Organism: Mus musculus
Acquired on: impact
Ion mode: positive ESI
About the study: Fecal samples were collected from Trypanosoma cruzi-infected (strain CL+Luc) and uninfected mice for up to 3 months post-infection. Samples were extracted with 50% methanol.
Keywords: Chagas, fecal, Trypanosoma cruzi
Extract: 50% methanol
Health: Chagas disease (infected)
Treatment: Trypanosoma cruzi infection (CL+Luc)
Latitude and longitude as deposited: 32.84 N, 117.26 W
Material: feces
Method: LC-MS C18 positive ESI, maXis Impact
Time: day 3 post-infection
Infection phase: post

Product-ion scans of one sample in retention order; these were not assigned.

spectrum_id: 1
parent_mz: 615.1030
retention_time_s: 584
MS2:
• 117.0953, 100
• 175.1345, 79
• 108.0900, 66
• 389.2528, 64
• 447.2968, 61
• 563.3770, 60
• 157.1265, 53
• 505.3339, 48
• 99.0848, 41
• 233.1775, 40
• 449.2733, 38
• 507.3153, 38
• 186.1275, 34
• 391.2324, 34

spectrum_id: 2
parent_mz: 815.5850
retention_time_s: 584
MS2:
• 813.2306, 100
• 813.5637, 79
• 812.8933, 77
• 117.0950, 53
• 764.5286, 46
• 186.1280, 41
• 563.3785, 41
• 175.1354, 40
• 505.3352, 39
• 447.2959, 39
• 389.2531, 38
• 813.8998, 37
• 764.1944, 36
• 679.4616, 35

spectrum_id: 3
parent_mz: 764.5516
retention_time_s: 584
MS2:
• 707.8063, 100
• 707.4727, 80
• 708.1404, 59
• 761.1640, 40
• 761.5008, 39
• 117.0954, 30
• 175.1370, 30
• 760.8275, 25
• 447.2922, 23
• 708.4775, 23
• 737.5023, 22
• 99.0854, 21
• 525.3522, 21
• 115.0792, 20

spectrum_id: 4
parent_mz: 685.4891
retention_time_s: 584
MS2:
• 683.1136, 100
• 683.4513, 92
• 682.7779, 74
• 117.0947, 48
• 629.4224, 47
• 629.7566, 38
• 630.0945, 27
• 133.0895, 22
• 175.1347, 22
• 683.7773, 21
• 87.0467, 20
• 157.1252, 19
• 468.3064, 19
• 410.2593, 18

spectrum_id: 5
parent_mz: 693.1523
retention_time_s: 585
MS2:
• 117.0943, 100
• 691.4722, 89
• 157.1275, 60
• 133.0894, 60
• 175.1369, 56
• 233.1780, 52
• 108.0899, 50
• 177.1163, 46
• 87.0492, 44
• 690.4763, 43
• 99.0864, 40
• 505.3295, 38
• 447.2917, 32
• 683.4199, 32

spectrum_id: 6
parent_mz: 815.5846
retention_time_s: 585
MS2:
• 813.2289, 100
• 813.5645, 79
• 812.8928, 66
• 505.3364, 45
• 447.2957, 44
• 117.0947, 40
• 389.2557, 40
• 764.5275, 32
• 679.4644, 32
• 813.8977, 31
• 621.4222, 30
• 175.1364, 30
• 764.1945, 27
• 563.3799, 26

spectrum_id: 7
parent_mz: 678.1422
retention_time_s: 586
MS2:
• 675.6902, 100
• 675.4406, 79
• 675.9409, 76
• 674.4543, 54
• 117.0951, 50
• 676.1930, 42
• 674.7045, 38
• 676.4406, 33
• 674.9623, 28
• 115.0788, 24
• 389.2544, 21
• 175.1370, 20
• 99.0849, 20
• 133.0905, 19

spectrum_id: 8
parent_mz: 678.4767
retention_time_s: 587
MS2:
• 675.6921, 100
• 675.4362, 81
• 675.9398, 78
• 117.0942, 73
• 99.0848, 52
• 676.1919, 48
• 87.0491, 45
• 676.4429, 42
• 175.1374, 39
• 563.3803, 32
• 133.0884, 30
• 157.1248, 30
• 115.0799, 30
• 89.0651, 30

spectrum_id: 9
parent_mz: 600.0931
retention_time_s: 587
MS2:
• 447.2957, 100
• 175.1385, 78
• 87.0500, 74
• 233.1767, 74
• 505.3365, 70
• 157.1234, 66
• 117.0961, 66
• 331.2121, 59
• 405.2462, 59
• 389.2522, 58
• 563.3760, 49
• 419.2638, 46
• 463.2869, 43
• 448.2946, 40

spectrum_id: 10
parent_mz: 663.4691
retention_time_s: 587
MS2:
• 117.0938, 100
• 175.1374, 84
• 133.0893, 65
• 233.1768, 63
• 108.0905, 59
• 157.1274, 57
• 115.0787, 57
• 505.3354, 44
• 391.2344, 44
• 661.0936, 43
• 660.4325, 42
• 87.0483, 41
• 99.0840, 40
• 177.1155, 40

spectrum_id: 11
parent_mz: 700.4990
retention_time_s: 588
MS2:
• 678.4558, 100
• 678.1212, 70
• 678.7896, 54
• 698.4645, 30
• 447.2899, 29
• 117.0954, 29
• 393.2101, 28
• 389.2501, 28
• 697.4572, 26
• 698.1276, 26
• 469.2913, 25
• 679.1213, 23
• 697.7898, 22
• 621.4213, 22

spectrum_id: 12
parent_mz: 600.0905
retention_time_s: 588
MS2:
• 117.0953, 100
• 447.2955, 90
• 87.0493, 87
• 389.2518, 86
• 175.1373, 78
• 505.3307, 67
• 157.1252, 65
• 596.9212, 60
• 137.1113, 53
• 563.3768, 52
• 453.2994, 49
• 395.2545, 48
• 347.2053, 48
• 597.4205, 47

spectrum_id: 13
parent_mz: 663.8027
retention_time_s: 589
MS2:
• 117.0955, 100
• 175.1365, 99
• 447.2971, 62
• 87.0492, 59
• 99.0854, 54
• 115.0795, 46
• 621.4161, 45
• 233.1772, 43
• 421.2454, 38
• 389.2480, 35
• 133.0886, 34
• 595.3691, 33
• 505.3342, 30
• 537.3301, 29

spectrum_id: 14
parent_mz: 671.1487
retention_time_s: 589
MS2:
• 117.0949, 100
• 668.7756, 77
• 668.1081, 73
• 447.2938, 71
• 668.4382, 66
• 133.0908, 58
• 669.1093, 57
• 175.1353, 50
• 669.4617, 49
• 389.2528, 48
• 483.3078, 44
• 425.2650, 43
• 505.3328, 42
• 87.0493, 41

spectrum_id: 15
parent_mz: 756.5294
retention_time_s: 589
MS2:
• 438.2899, 100
• 467.3124, 95
• 525.3530, 70
• 117.0949, 69
• 496.3301, 68
• 554.3726, 67
• 409.2686, 65
• 447.2930, 61
• 380.2467, 60
• 525.8540, 51
• 467.8125, 49
• 389.2530, 48
• 175.1353, 46
• 409.7717, 46

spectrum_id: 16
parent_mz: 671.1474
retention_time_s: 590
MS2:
• 117.0953, 100
• 447.2946, 75
• 175.1356, 68
• 389.2530, 67
• 669.4642, 61
• 668.1049, 57
• 396.2443, 57
• 668.7759, 56
• 668.4364, 55
• 649.1040, 54
• 363.2000, 51
• 380.2462, 49
• 409.2661, 47
• 512.3270, 47

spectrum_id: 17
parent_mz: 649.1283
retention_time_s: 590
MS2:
• 117.0952, 100
• 175.1374, 60
• 108.0900, 60
• 389.2562, 52
• 157.1265, 49
• 87.0481, 47
• 447.2926, 44
• 647.4350, 38
• 505.3333, 37
• 563.3696, 34
• 99.0849, 31
• 133.0909, 31
• 115.0782, 29
• 463.2824, 27

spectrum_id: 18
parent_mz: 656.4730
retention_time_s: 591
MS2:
• 653.4272, 100
• 653.6771, 77
• 653.9287, 65
• 117.0953, 45
• 653.7644, 39
• 654.1810, 37
• 175.1362, 32
• 447.2956, 30
• 505.3383, 30
• 654.1012, 29
• 389.2514, 28
• 654.4335, 27
• 432.2699, 26
• 133.0893, 23

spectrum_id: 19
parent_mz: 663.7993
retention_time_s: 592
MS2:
• 117.0944, 100
• 175.1373, 81
• 563.3781, 76
• 447.2933, 72
• 115.0797, 71
• 505.3353, 69
• 389.2538, 58
• 87.0481, 56
• 490.3128, 51
• 177.1153, 50
• 157.1257, 47
• 403.2519, 47
• 380.2492, 46
• 621.4232, 44

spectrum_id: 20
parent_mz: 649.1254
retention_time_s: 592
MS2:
• 117.0956, 100
• 563.3766, 80
• 157.1267, 75
• 447.2925, 70
• 175.1365, 69
• 115.0788, 63
• 389.2524, 63
• 505.3318, 61
• 377.2165, 55
• 133.0899, 52
• 87.0478, 52
• 99.0843, 51
• 233.1772, 45
• 551.3380, 40

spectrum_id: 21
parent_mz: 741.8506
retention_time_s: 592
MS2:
• 117.0944, 100
• 175.1367, 65
• 115.0802, 39
• 233.1765, 32
• 157.1247, 30
• 726.8146, 28
• 87.0471, 26
• 108.0912, 26
• 99.0854, 25
• 663.7782, 24
• 727.4851, 21
• 687.7814, 21
• 739.5057, 20
• 687.4517, 20

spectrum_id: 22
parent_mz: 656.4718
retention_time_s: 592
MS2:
• 653.4273, 100
• 653.6799, 95
• 117.0958, 83
• 653.9265, 80
• 447.2942, 77
• 432.2709, 59
• 389.2522, 58
• 403.2560, 54
• 175.1374, 52
• 133.0898, 51
• 490.3166, 51
• 377.2145, 48
• 409.2695, 47
• 654.0986, 45

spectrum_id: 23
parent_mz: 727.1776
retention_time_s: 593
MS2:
• 117.0952, 100
• 175.1358, 93
• 673.1088, 87
• 133.0897, 86
• 685.2047, 74
• 157.1258, 72
• 673.4487, 68
• 672.7795, 63
• 461.2915, 60
• 115.0796, 58
• 724.4612, 56
• 504.3285, 51
• 723.4739, 51
• 87.0475, 51

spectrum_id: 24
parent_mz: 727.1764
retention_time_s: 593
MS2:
• 117.0944, 100
• 157.1260, 57
• 175.1386, 56
• 133.0901, 54
• 99.0840, 50
• 672.7781, 49
• 724.4609, 45
• 115.0793, 40
• 563.3762, 37
• 108.0899, 37
• 673.4483, 36
• 391.2355, 34
• 449.2754, 33
• 651.4281, 33

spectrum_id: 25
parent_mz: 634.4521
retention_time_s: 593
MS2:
• 631.6639, 100
• 631.9116, 80
• 631.4122, 67
• 632.1638, 33
• 175.1357, 30
• 117.0960, 26
• 447.2939, 26
• 632.4166, 24
• 115.0785, 19
• 157.1261, 17
• 563.3822, 17
• 87.0487, 17
• 391.2293, 14
• 449.2730, 14

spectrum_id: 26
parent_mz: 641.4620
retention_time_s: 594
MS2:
• 117.0945, 100
• 639.4220, 94
• 439.2829, 86
• 410.2591, 83
• 637.9355, 75
• 389.2538, 72
• 447.2946, 67
• 468.3027, 66
• 638.7565, 61
• 497.3238, 60
• 639.0882, 60
• 175.1358, 58
• 380.2479, 57
• 438.2832, 53

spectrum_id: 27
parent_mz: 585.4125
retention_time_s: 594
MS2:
• 583.8868, 100
• 389.2499, 80
• 583.3926, 68
• 447.2927, 63
• 375.2336, 49
• 115.0792, 47
• 505.3349, 46
• 582.9094, 40
• 550.3712, 39
• 460.2969, 37
• 547.3708, 34
• 371.2419, 33
• 87.0492, 32
• 157.1264, 32

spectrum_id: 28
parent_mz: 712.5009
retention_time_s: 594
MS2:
• 175.1360, 100
• 117.0947, 63
• 710.7311, 50
• 133.0904, 48
• 87.0498, 44
• 709.4603, 43
• 157.1262, 40
• 710.4749, 36
• 658.1011, 35
• 695.4592, 34
• 447.2926, 33
• 710.9769, 32
• 115.0797, 32
• 696.4668, 31

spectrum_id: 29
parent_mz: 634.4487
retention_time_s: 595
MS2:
• 631.6630, 100
• 631.4123, 90
• 631.9147, 77
• 447.2933, 53
• 117.0949, 53
• 389.2523, 39
• 108.0909, 37
• 505.3367, 36
• 632.1655, 33
• 175.1364, 30
• 621.4158, 29
• 632.4212, 28
• 391.2347, 27
• 563.3771, 26

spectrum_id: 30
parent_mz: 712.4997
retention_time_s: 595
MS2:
• 117.0945, 100
• 175.1362, 93
• 157.1259, 81
• 710.7267, 64
• 710.9840, 61
• 658.4351, 53
• 709.4816, 51
• 710.2323, 49
• 177.1142, 49
• 453.2991, 49
• 447.2849, 46
• 389.2492, 44
• 133.0885, 43
• 658.0981, 42

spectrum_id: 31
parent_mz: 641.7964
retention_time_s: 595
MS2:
• 447.2954, 100
• 389.2528, 88
• 468.3031, 74
• 117.0953, 73
• 175.1356, 63
• 410.2595, 53
• 439.2827, 53
• 639.4274, 48
• 621.4203, 47
• 352.2185, 46
• 563.3815, 45
• 439.7809, 45
• 409.2687, 45
• 438.2917, 44

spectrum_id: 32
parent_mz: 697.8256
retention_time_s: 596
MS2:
• 696.2209, 100
• 695.9710, 82
• 695.7272, 29
• 117.0949, 19
• 157.1261, 18
• 695.4637, 17
• 133.0917, 16
• 175.1375, 14
• 678.4614, 12
• 694.7849, 12
• 115.0787, 12
• 449.2796, 11
• 447.2956, 11
• 419.2641, 10

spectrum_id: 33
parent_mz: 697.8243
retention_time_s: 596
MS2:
• 696.2193, 100
• 695.9708, 74
• 695.4626, 33
• 233.1782, 24
• 89.0638, 22
• 117.0958, 20
• 695.7263, 18
• 87.0479, 17
• 115.0788, 15
• 99.0856, 15
• 175.1361, 14
• 108.0896, 14
• 133.0910, 13
• 389.2549, 12

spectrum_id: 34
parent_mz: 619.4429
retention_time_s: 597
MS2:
• 117.0956, 100
• 540.0074, 88
• 447.2946, 87
• 175.1370, 69
• 389.2558, 67
• 108.0898, 62
• 505.3357, 49
• 87.0492, 43
• 563.3790, 43
• 463.2930, 40
• 157.1253, 40
• 233.1779, 38
• 477.9885, 35
• 405.2450, 34

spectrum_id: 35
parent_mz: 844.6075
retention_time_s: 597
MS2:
• 842.2505, 100
• 842.5814, 93
• 841.9199, 92
• 842.9158, 61
• 841.5831, 60
• 790.5283, 35
• 790.1948, 35
• 790.8651, 23
• 563.3732, 18
• 505.3338, 18
• 117.0947, 16
• 679.4647, 15
• 447.2935, 15
• 791.1990, 14

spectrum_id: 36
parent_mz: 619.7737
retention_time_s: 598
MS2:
• 175.1354, 100
• 389.2528, 96
• 540.0073, 95
• 505.3320, 91
• 117.0948, 90
• 447.2952, 89
• 558.0237, 61
• 405.2480, 57
• 108.0894, 53
• 87.0489, 52
• 233.1782, 51
• 395.2536, 48
• 563.3798, 46
• 371.2456, 45

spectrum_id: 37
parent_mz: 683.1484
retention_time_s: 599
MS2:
• 679.6964, 100
• 117.0954, 75
• 679.4482, 68
• 175.1358, 68
• 679.9496, 57
• 115.0802, 55
• 133.0911, 53
• 680.4606, 51
• 446.2884, 50
• 108.0903, 48
• 388.2478, 42
• 99.0845, 42
• 87.0492, 42
• 157.1254, 42

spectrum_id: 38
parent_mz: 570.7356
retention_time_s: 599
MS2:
• 300.2925, 100
• 283.2863, 79
• 447.2916, 59
• 389.2569, 55
• 117.0949, 51
• 568.5677, 50
• 175.1379, 47
• 282.2826, 46
• 331.2132, 45
• 313.2005, 44
• 108.0922, 39

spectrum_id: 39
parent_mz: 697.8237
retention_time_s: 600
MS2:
• 696.2193, 100
• 695.9724, 75
• 117.0953, 40
• 695.4732, 34
• 447.2964, 33
• 99.0842, 31
• 695.7281, 30
• 679.4556, 26
• 157.1245, 25
• 505.3356, 22
• 389.2505, 22
• 175.1370, 22
• 454.2843, 22
• 483.3027, 20

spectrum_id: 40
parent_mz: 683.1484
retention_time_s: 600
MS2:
• 117.0944, 100
• 679.4531, 99
• 115.0780, 74
• 389.2525, 70
• 133.0894, 70
• 87.0485, 63
• 621.4221, 63
• 679.6924, 61
• 108.0905, 56
• 680.4478, 56
• 505.3325, 55
• 447.2942, 54
• 681.4599, 53
• 663.4441, 53

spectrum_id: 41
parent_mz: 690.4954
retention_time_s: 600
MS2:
• 117.0952, 100
• 447.2967, 83
• 668.4496, 82
• 389.2531, 72
• 175.1367, 71
• 668.7868, 67
• 505.3362, 67
• 687.4537, 66
• 483.3068, 65
• 409.2688, 64
• 454.2864, 62
• 425.2601, 60
• 687.7872, 60
• 688.1149, 58

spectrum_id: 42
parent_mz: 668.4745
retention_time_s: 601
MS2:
• 117.0949, 100
• 157.1245, 54
• 175.1369, 53
• 666.4525, 44
• 108.0898, 43
• 99.0834, 35
• 665.4407, 33
• 389.2512, 33
• 233.1782, 33
• 447.2947, 32
• 115.0788, 32
• 563.3745, 32
• 255.1601, 30
• 505.3407, 30

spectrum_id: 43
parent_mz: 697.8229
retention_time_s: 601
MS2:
• 696.2181, 100
• 695.9700, 62
• 117.0943, 37
• 505.3349, 37
• 447.2911, 36
• 695.4734, 33
• 389.2499, 32
• 621.4175, 30
• 695.7196, 28
• 483.3060, 27
• 682.7885, 27
• 175.1366, 26
• 563.3737, 26
• 679.4609, 26

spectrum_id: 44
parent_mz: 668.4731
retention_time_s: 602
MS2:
• 175.1351, 100
• 117.0949, 95
• 108.0904, 95
• 87.0475, 75
• 99.0842, 70
• 157.1259, 70
• 115.0794, 67
• 447.2931, 60
• 419.2633, 54
• 233.1814, 53
• 621.4175, 46
• 666.2068, 46
• 666.4579, 44
• 389.2535, 44

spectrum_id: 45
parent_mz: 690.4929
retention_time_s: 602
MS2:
• 668.4492, 100
• 668.1163, 71
• 117.0954, 66
• 447.2942, 57
• 668.7880, 54
• 389.2538, 52
• 409.2705, 48
• 454.2868, 42
• 483.3060, 41
• 688.4543, 40
• 688.1200, 39
• 505.3370, 38
• 175.1375, 36
• 679.4591, 36

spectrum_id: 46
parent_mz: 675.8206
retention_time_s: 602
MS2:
• 674.2036, 100
• 673.9553, 76
• 673.4530, 26
• 117.0945, 24
• 175.1360, 20
• 673.7106, 20
• 447.2919, 16
• 490.3141, 12
• 157.1255, 11
• 389.2555, 11
• 432.2707, 11
• 461.2894, 11
• 377.2159, 10
• 673.7858, 10

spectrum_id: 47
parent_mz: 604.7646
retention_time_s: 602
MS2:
• 389.2528, 100
• 117.0935, 97
• 447.2979, 88
• 175.1361, 75
• 233.1778, 63
• 505.3353, 57
• 157.1262, 54
• 563.3732, 51
• 491.3222, 48
• 87.0487, 45
• 331.2117, 41
• 433.2780, 37
• 108.0883, 35
• 186.1303, 35

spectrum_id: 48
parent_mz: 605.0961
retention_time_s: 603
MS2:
• 505.3346, 100
• 117.0952, 68
• 563.3785, 65
• 447.2940, 61
• 603.4185, 58
• 402.2589, 53
• 175.1358, 53
• 389.2531, 52
• 409.2679, 46
• 115.0791, 44
• 87.0464, 44
• 431.2783, 43
• 331.2114, 41
• 99.0838, 39

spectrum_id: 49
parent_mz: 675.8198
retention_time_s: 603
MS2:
• 674.2047, 100
• 673.9543, 80
• 673.4543, 20
• 673.7097, 20
• 447.2933, 16
• 117.0947, 16
• 432.2713, 15
• 389.2536, 14
• 175.1368, 14
• 403.2513, 14
• 461.2914, 13
• 409.2697, 13
• 380.2490, 13
• 438.2881, 12

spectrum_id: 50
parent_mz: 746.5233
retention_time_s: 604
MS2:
• 117.0947, 100
• 743.5026, 85
• 175.1366, 73
• 743.7509, 71
• 115.0797, 60
• 99.0854, 49
• 157.1264, 47
• 744.0031, 42
• 447.2951, 40
• 744.5029, 38
• 166.1310, 38
• 233.1790, 36
• 133.0891, 35
• 87.0478, 33

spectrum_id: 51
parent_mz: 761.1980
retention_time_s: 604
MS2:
• 438.2896, 100
• 467.3085, 88
• 409.2687, 85
• 496.3322, 81
• 438.7930, 77
• 496.8336, 70
• 389.2513, 68
• 409.7726, 65
• 554.3734, 65
• 467.8138, 61
• 447.2946, 59
• 525.3495, 54
• 525.8530, 53
• 679.4619, 53

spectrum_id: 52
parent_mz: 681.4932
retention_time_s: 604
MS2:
• 678.1193, 100
• 678.4542, 85
• 677.7836, 67
• 679.4566, 40
• 678.7859, 35
• 447.2945, 27
• 117.0950, 19
• 175.1360, 18
• 505.3385, 17
• 563.3779, 15
• 621.4120, 14
• 389.2517, 13
• 432.2719, 12
• 380.2438, 11

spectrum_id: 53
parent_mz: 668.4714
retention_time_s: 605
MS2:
• 447.2933, 100
• 117.0942, 82
• 563.3775, 79
• 621.4188, 71
• 389.2509, 59
• 505.3353, 55
• 157.1260, 54
• 175.1360, 49
• 468.2994, 48
• 439.2816, 44
• 99.0844, 40
• 233.1778, 40
• 391.2304, 40
• 381.2369, 40

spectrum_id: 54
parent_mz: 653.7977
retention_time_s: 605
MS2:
• 652.1945, 100
• 117.0952, 81
• 175.1361, 60
• 447.2935, 58
• 651.9418, 57
• 108.0899, 57
• 87.0492, 50
• 157.1261, 39
• 449.2723, 39
• 505.3389, 34
• 389.2505, 34
• 621.4212, 34
• 563.3809, 33
• 405.2453, 32

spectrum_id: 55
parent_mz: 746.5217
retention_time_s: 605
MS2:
• 743.7515, 100
• 117.0945, 90
• 175.1359, 78
• 744.0008, 64
• 743.5041, 63
• 108.0895, 46
• 87.0495, 40
• 233.1793, 38
• 679.4590, 36
• 99.0839, 36
• 744.2531, 36
• 737.5024, 36
• 115.0789, 36
• 744.4977, 36

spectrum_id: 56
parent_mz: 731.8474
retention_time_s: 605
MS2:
• 175.1364, 100
• 117.0935, 95
• 133.0890, 81
• 157.1265, 78
• 87.0495, 69
• 729.4844, 65
• 99.0849, 63
• 446.2864, 62
• 683.1286, 61
• 712.1410, 59
• 177.1152, 55
• 391.2326, 54
• 417.2647, 54
• 695.4482, 51

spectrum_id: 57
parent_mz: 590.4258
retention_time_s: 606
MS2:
• 587.5482, 100
• 389.2538, 51
• 447.2916, 51
• 108.0905, 45
• 505.3344, 42
• 117.0946, 40
• 175.1350, 37
• 588.5579, 37
• 587.6385, 30
• 87.0501, 29
• 563.3777, 29
• 233.1797, 26
• 587.8838, 25
• 157.1278, 24

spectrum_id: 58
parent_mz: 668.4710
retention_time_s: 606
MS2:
• 447.2941, 100
• 389.2512, 94
• 117.0953, 93
• 505.3362, 84
• 175.1368, 75
• 563.3784, 69
• 497.3240, 56
• 468.3057, 55
• 410.2567, 49
• 409.2699, 48
• 621.4184, 45
• 157.1240, 44
• 449.2759, 43
• 526.3429, 41

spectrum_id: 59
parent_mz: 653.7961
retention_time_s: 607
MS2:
• 652.1912, 100
• 117.0943, 82
• 651.9425, 69
• 389.2546, 60
• 175.1368, 56
• 505.3344, 55
• 447.2937, 45
• 621.4184, 42
• 108.0899, 41
• 157.1251, 38
• 563.3741, 36
• 233.1784, 35
• 99.0849, 34
• 391.2296, 33

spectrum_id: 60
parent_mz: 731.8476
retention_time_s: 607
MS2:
• 117.0949, 100
• 157.1264, 93
• 133.0891, 85
• 175.1362, 77
• 677.4523, 64
• 87.0490, 63
• 177.1157, 63
• 115.0803, 62
• 683.1212, 58
• 395.2564, 57
• 695.4555, 56
• 512.3215, 56
• 89.0656, 55
• 505.3263, 55

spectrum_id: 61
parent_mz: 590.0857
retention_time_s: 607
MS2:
• 587.5515, 100
• 447.2946, 92
• 505.3330, 75
• 588.5479, 75
• 389.2547, 56
• 117.0952, 52
• 563.3795, 51
• 108.0892, 51
• 587.4143, 42
• 438.2901, 36
• 587.6374, 34
• 588.4186, 34
• 371.2409, 31
• 503.3186, 31

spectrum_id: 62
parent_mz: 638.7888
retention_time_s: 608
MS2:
• 635.4152, 100
• 117.0955, 83
• 637.1871, 79
• 635.1694, 72
• 635.6726, 62
• 636.9360, 62
• 108.0904, 60
• 447.2921, 54
• 389.2546, 52
• 175.1367, 49
• 635.9229, 40
• 87.0484, 39
• 505.3341, 39
• 405.2473, 38

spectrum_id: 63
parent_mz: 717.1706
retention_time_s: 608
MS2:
• 117.0950, 100
• 715.4666, 50
• 175.1349, 49
• 381.2366, 48
• 388.2466, 47
• 468.2974, 46
• 446.2867, 45
• 115.0793, 44
• 157.1262, 43
• 668.4457, 42
• 662.7731, 42
• 681.4434, 42
• 99.0853, 41
• 389.2554, 41

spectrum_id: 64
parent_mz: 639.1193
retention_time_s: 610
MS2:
• 637.1865, 100
• 117.0949, 93
• 637.4338, 83
• 447.2971, 68
• 389.2537, 67
• 505.3356, 57
• 175.1376, 55
• 621.4203, 53
• 563.3773, 50
• 635.6712, 40
• 87.0482, 38
• 157.1260, 38
• 419.2628, 35
• 424.2751, 34

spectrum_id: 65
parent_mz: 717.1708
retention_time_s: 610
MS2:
• 117.0955, 100
• 447.2928, 83
• 233.1768, 76
• 175.1367, 70
• 99.0854, 63
• 115.0802, 58
• 87.0490, 58
• 505.3329, 57
• 563.3780, 56
• 702.1438, 56
• 133.0887, 54
• 621.4259, 50
• 157.1263, 49
• 409.2664, 48

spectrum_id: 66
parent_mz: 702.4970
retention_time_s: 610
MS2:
• 699.9773, 100
• 699.7225, 89
• 699.4789, 82
• 117.0954, 63
• 700.2209, 54
• 157.1251, 42
• 175.1370, 40
• 700.4782, 39
• 133.0884, 38
• 683.1246, 36
• 698.9921, 35
• 419.2620, 35
• 87.0492, 34
• 504.3318, 34

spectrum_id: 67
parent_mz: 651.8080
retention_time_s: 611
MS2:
• 648.4325, 100
• 648.7644, 84
• 649.1017, 47
• 649.4326, 35
• 447.2940, 27
• 117.0953, 24
• 389.2553, 23
• 648.0990, 23
• 505.3316, 20
• 649.9342, 20
• 621.4233, 19
• 563.3742, 18
• 175.1364, 17
• 463.2874, 15

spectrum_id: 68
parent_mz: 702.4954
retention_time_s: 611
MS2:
• 699.9727, 100
• 699.7226, 92
• 699.4750, 91
• 117.0955, 67
• 175.1359, 47
• 447.2928, 42
• 700.2242, 41
• 99.0855, 41
• 133.0899, 40
• 700.4714, 40
• 157.1263, 36
• 361.2238, 31
• 477.3061, 31
• 108.0899, 30

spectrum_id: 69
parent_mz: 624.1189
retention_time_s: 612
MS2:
• 622.0304, 100
• 540.0074, 10
• 447.2959, 8
• 621.4205, 8
• 108.0906, 7
• 117.0950, 7
• 157.1244, 6
• 137.1110, 6
• 505.3328, 5
• 175.1359, 5
• 115.0804, 4
• 389.2528, 4
• 87.0484, 3
• 477.3022, 3

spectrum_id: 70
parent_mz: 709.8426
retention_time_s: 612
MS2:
• 653.4423, 100
• 653.7793, 77
• 687.4626, 73
• 512.3272, 66
• 687.7991, 63
• 707.4614, 63
• 447.2931, 55
• 175.1378, 52
• 117.0954, 50
• 389.2555, 47
• 505.3369, 45
• 707.8034, 45
• 483.3034, 44
• 157.1250, 43

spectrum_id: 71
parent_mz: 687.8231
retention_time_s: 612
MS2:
• 685.2129, 100
• 684.9647, 92
• 685.4649, 80
• 685.7180, 45
• 157.1273, 28
• 685.9684, 27
• 684.7211, 24
• 684.4692, 24
• 175.1369, 22
• 671.6902, 21
• 117.0955, 21
• 115.0800, 19
• 99.0861, 16
• 389.2560, 16

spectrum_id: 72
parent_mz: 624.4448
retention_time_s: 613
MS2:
• 622.0291, 100
• 540.0086, 10
• 621.4191, 10
• 117.0959, 9
• 108.0910, 8
• 447.2936, 8
• 558.0164, 6
• 505.3333, 6
• 175.1370, 5
• 389.2526, 5
• 563.3755, 5
• 87.0486, 5
• 477.9938, 5
• 115.0788, 5

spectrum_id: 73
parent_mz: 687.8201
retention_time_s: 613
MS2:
• 685.2130, 100
• 685.4635, 92
• 684.9658, 65
• 685.7131, 46
• 117.0951, 41
• 684.7200, 38
• 684.4620, 30
• 175.1371, 23
• 157.1256, 22
• 115.0797, 21
• 447.2958, 20
• 563.3794, 19
• 108.0899, 19
• 685.9605, 19

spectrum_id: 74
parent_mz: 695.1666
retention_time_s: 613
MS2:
• 638.7712, 100
• 693.4576, 66
• 461.2924, 65
• 432.2722, 64
• 639.0981, 52
• 374.2291, 48
• 389.2533, 47
• 490.3151, 47
• 117.0948, 47
• 639.4375, 46
• 692.4565, 45
• 447.2886, 43
• 157.1263, 41
• 175.1363, 40

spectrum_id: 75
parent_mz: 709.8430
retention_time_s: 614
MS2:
• 687.7994, 100
• 687.4653, 79
• 688.1334, 57
• 117.0953, 36
• 707.4645, 35
• 447.2935, 32
• 425.2638, 30
• 389.2513, 29
• 396.2422, 29
• 175.1352, 29
• 483.3042, 27
• 707.8020, 26
• 133.0894, 26
• 512.3279, 24

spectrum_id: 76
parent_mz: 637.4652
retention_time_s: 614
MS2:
• 635.1694, 100
• 635.4210, 88
• 634.9140, 62
• 389.2537, 59
• 447.2925, 54
• 635.6641, 52
• 634.4323, 52
• 117.0945, 43
• 424.2750, 36
• 563.3775, 36
• 438.2893, 34
• 409.2674, 33
• 175.1362, 32
• 186.1289, 31

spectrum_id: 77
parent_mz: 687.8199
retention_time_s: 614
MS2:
• 685.2134, 100
• 684.9659, 90
• 685.4623, 90
• 117.0944, 58
• 447.2940, 52
• 685.7136, 49
• 684.7155, 46
• 175.1355, 43
• 157.1268, 39
• 389.2508, 39
• 410.2561, 37
• 505.3369, 36
• 115.0783, 33
• 108.0901, 31

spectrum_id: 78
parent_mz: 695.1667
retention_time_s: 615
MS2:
• 117.0946, 100
• 447.2942, 79
• 461.2920, 75
• 432.2723, 71
• 673.1237, 67
• 490.3130, 67
• 403.2477, 63
• 693.4547, 58
• 409.2656, 58
• 672.7889, 57
• 389.2521, 53
• 519.3354, 50
• 505.3336, 49
• 639.0986, 49

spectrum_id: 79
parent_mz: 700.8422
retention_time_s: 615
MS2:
• 697.4641, 100
• 697.7996, 65
• 697.1295, 60
• 698.1368, 29
• 117.0948, 26
• 698.4777, 22
• 389.2534, 15
• 505.3322, 15
• 447.2931, 15
• 621.4209, 12
• 157.1240, 11
• 679.4620, 11
• 403.2500, 11
• 461.2939, 11

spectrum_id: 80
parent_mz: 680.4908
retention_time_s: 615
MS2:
• 677.4541, 100
• 409.2661, 77
• 447.2927, 72
• 497.3221, 70
• 678.4528, 65
• 117.0944, 64
• 410.2578, 62
• 380.2470, 62
• 389.2519, 61
• 678.1192, 58
• 526.3449, 56
• 446.2892, 55
• 381.2366, 53
• 468.2996, 52

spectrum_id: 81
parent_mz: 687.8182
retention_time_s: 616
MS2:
• 685.4609, 100
• 684.9617, 96
• 685.2101, 78
• 117.0949, 76
• 447.2940, 76
• 389.2521, 68
• 505.3361, 58
• 684.7199, 55
• 175.1367, 52
• 157.1250, 49
• 679.4619, 49
• 233.1783, 46
• 685.7101, 42
• 623.4020, 39

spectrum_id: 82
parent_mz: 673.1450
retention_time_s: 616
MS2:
• 671.4383, 100
• 117.0952, 40
• 447.2950, 37
• 108.0900, 30
• 175.1377, 28
• 504.3314, 23
• 563.3819, 23
• 157.1266, 22
• 505.3306, 20
• 233.1776, 20
• 621.4173, 19
• 417.2668, 18
• 405.2506, 17
• 115.0797, 16

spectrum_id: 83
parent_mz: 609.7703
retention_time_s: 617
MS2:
• 117.0950, 100
• 389.2531, 73
• 108.0897, 62
• 157.1260, 60
• 175.1376, 56
• 505.3360, 52
• 563.3746, 44
• 87.0484, 43
• 447.2889, 40
• 115.0805, 39
• 233.1758, 32
• 313.1989, 32
• 496.3289, 30
• 375.2383, 29

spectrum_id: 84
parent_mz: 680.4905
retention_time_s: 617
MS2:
• 439.2787, 100
• 117.0946, 83
• 410.2588, 80
• 678.4512, 78
• 447.2932, 74
• 497.3208, 71
• 409.2693, 70
• 468.3059, 69
• 389.2534, 58
• 677.4503, 54
• 467.3148, 52
• 381.2379, 50
• 115.0791, 49
• 175.1349, 48

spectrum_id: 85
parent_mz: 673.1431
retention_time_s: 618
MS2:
• 671.4431, 100
• 447.2932, 75
• 389.2533, 72
• 117.0941, 66
• 505.3323, 62
• 175.1361, 55
• 621.4176, 49
• 563.3782, 44
• 157.1242, 43
• 446.2887, 43
• 99.0850, 41
• 417.2648, 41
• 409.2686, 41
• 108.0902, 40

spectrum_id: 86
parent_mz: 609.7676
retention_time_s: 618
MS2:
• 447.2948, 100
• 563.3751, 68
• 389.2525, 62
• 117.0951, 58
• 175.1382, 51
• 505.3358, 50
• 313.2034, 45
• 409.2668, 43
• 438.2904, 38
• 351.2258, 35
• 108.0900, 33
• 87.0488, 32
• 157.1272, 31
• 331.2128, 31

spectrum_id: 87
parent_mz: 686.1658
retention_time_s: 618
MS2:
• 682.7903, 100
• 682.4554, 70
• 683.1229, 62
• 683.4583, 31
• 447.2925, 30
• 389.2554, 27
• 621.4171, 25
• 505.3347, 24
• 117.0944, 21
• 497.3224, 21
• 684.4631, 19
• 410.2588, 18
• 439.2805, 17
• 563.3792, 17

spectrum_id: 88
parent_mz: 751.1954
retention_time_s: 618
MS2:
• 117.0953, 100
• 175.1362, 65
• 99.0842, 63
• 702.4741, 44
• 108.0906, 43
• 710.4803, 39
• 447.2863, 37
• 87.0480, 37
• 736.4994, 37
• 133.0896, 36
• 702.1414, 35
• 673.1260, 35
• 679.4577, 34
• 737.5073, 34

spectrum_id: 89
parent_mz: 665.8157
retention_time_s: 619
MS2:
• 663.4465, 100
• 663.2011, 98
• 662.9495, 93
• 663.7001, 53
• 447.2952, 29
• 446.2880, 24
• 117.0943, 23
• 663.9493, 22
• 475.3068, 20
• 380.2481, 19
• 417.2660, 18
• 504.3323, 18
• 467.3082, 17
• 438.2911, 17

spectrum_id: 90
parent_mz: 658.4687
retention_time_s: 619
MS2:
• 117.0961, 100
• 175.1360, 77
• 505.3374, 72
• 115.0783, 62
• 157.1257, 61
• 447.2946, 61
• 108.0908, 57
• 389.2528, 55
• 563.3815, 49
• 656.6790, 46
• 313.2019, 43
• 405.2485, 41
• 477.3052, 39
• 87.0487, 38

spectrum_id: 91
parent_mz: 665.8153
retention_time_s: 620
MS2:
• 663.4499, 100
• 663.2005, 92
• 662.9509, 77
• 663.7010, 47
• 447.2951, 25
• 663.9516, 23
• 446.2892, 22
• 438.2910, 22
• 389.2543, 21
• 417.2667, 20
• 475.3114, 20
• 117.0948, 17
• 380.2504, 17
• 388.2475, 15
